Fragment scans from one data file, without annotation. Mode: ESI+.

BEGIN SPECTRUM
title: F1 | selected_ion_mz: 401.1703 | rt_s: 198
MZ,Int.
130.064,93
152.033,114
153.054,371
154.057,172
158.060,999
159.063,750
167.035,84
179.090,91
206.081,751
207.085,858
END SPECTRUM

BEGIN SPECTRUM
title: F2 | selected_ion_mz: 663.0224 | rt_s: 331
MZ,Int.
120.044,183
132.044,568
133.028,198
146.060,530
148.039,999
161.023,158
162.055,449
164.034,132
173.023,123
174.079,418
176.035,108
178.049,148
190.050,557
194.045,366
201.066,530
204.980,98
218.068,100
219.077,117
230.069,889
246.064,103
247.072,116
304.261,185
END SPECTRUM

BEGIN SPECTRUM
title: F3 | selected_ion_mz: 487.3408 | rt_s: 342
MZ,Int.
57.083,318
133.101,257
162.056,242
191.180,289
443.256,999
451.323,308
487.346,529
END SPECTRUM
